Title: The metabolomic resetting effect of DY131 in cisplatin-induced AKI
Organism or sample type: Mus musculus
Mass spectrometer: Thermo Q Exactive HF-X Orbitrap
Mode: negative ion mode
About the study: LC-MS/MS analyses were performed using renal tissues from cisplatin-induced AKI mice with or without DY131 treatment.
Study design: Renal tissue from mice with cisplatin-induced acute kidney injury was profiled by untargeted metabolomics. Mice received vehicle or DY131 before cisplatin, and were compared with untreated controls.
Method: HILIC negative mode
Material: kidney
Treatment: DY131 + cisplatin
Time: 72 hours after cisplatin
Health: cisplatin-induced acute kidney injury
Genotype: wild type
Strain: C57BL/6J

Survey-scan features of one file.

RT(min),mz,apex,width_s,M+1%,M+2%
7.78,398.015,1.7e5,6,-,-
7.78,378.026,4.1e4,6,-,-
7.78,181.985,2.7e4,4,-,-
7.78,125.034,2.6e4,11,-,-
7.78,440.036,2.3e4,8,-,-
7.78,233.154,2.1e4,9,-,-
7.78,293.176,2.0e4,14,-,-
7.78,159.065,2.0e4,10,-,-
7.78,192.066,1.4e4,7,-,-
7.79,244.022,1.6e5,10,-,-
7.79,256.236,5.1e4,27,-,-
7.79,472.061,2.6e4,6,-,-
7.79,218.006,2.1e4,7,-,-
7.79,150.055,1.9e4,26,-,-
7.79,240.870,1.9e4,8,-,-
7.79,269.211,1.8e4,10,-,-
7.79,108.044,1.6e4,9,-,-
7.81,291.963,2.3e5,4,-,-
7.81,166.983,5.0e4,21,-,-
7.81,466.589,3.9e4,3,-,-
7.81,369.022,3.8e4,4,-,-
7.81,455.046,3.1e4,6,-,-
7.81,476.092,2.5e4,8,-,-
7.81,104.034,2.2e4,15,-,-
7.81,341.989,2.1e4,11,-,-
7.81,163.024,1.1e4,6,-,-
7.83,332.109,1.1e5,5,-,-
7.84,199.001,1.7e5,9,-,-
7.86,289.067,1.7e5,4,-,-
7.86,231.027,1.4e5,5,-,-
7.86,260.041,2.4e4,5,-,-
7.87,338.039,3.0e4,8,-,-
7.89,266.958,1.7e5,6,-,-
7.89,168.990,1.4e5,8,-,-
7.89,236.947,9.9e4,10,-,-
7.89,274.033,6.1e4,7,-,-
7.92,271.999,1.6e5,6,-,-
7.92,178.972,7.8e4,8,-,-
7.92,278.950,7.8e4,9,-,-
7.92,436.828,4.3e4,4,-,-
7.92,135.044,4.3e4,8,-,-
7.92,184.001,4.3e4,6,-,-
7.92,316.868,3.6e4,7,-,-
7.92,325.184,3.2e4,45,-,-
7.94,98.955,2.5e5,11,-,-
7.94,512.823,1.3e5,8,-,-
7.94,158.924,6.9e4,11,-,-
7.94,157.122,6.3e4,18,-,-
7.94,406.051,4.1e4,6,-,-
7.94,122.975,4.0e4,27,-,-
7.94,164.034,1.6e4,7,-,-
7.95,189.003,9.4e4,3,-,-
7.95,190.035,6.9e4,5,-,-
7.95,96.706,5.2e4,10,-,-
7.95,102.055,4.8e4,8,-,-
7.98,334.880,1.2e5,9,-,-
7.98,314.905,9.2e4,9,-,-
7.98,412.883,6.2e4,7,-,-
7.98,234.941,4.3e4,5,-,-
8.00,223.986,9.9e4,5,-,-
8.00,254.913,9.4e4,9,-,-
8.00,197.894,2.8e4,7,-,-
8.02,176.034,5.3e4,26,-,-
8.02,205.035,5.2e4,10,-,-
8.02,298.033,4.9e4,4,-,-
8.02,320.989,4.8e4,4,-,-
8.03,132.029,1.5e5,5,-,-
8.03,438.020,1.3e5,5,-,-
8.03,360.035,4.0e4,10,-,-
8.05,322.957,1.5e5,4,-,-
8.05,153.006,7.7e4,6,-,-
8.05,324.973,2.8e4,9,-,-
8.05,457.888,2.2e4,6,-,-
8.06,325.082,2.2e5,5,-,-
8.06,362.051,1.4e5,6,-,-
8.06,275.088,1.3e5,7,-,-
8.06,281.031,1.2e5,5,-,-
8.06,217.989,6.7e4,6,-,-
8.06,219.977,4.3e4,7,-,-
8.06,222.014,4.0e4,7,-,-
8.06,80.962,3.9e4,14,-,-
8.06,326.988,3.7e4,18,-,-
8.06,357.947,2.3e4,12,-,-
8.08,254.900,2.0e5,7,-,-
8.08,370.924,7.2e4,4,-,-
8.08,244.970,5.3e4,6,-,-
8.09,232.952,1.4e5,11,-,-
8.09,289.033,7.1e4,6,-,-
8.09,259.970,6.1e4,8,-,-
8.09,214.941,4.7e4,13,-,-
8.09,467.151,2.4e4,12,-,-
8.09,104.034,2.0e4,11,-,-
8.11,211.000,8.1e4,7,-,-
8.11,294.962,4.9e4,13,-,-
8.11,337.055,4.3e4,5,-,-
8.11,100.003,2.7e4,33,-,-
8.11,318.094,2.4e4,5,-,-
8.11,93.033,1.4e4,8,-,-
8.13,303.130,2.0e5,5,-,-
8.13,233.957,1.2e5,5,-,-
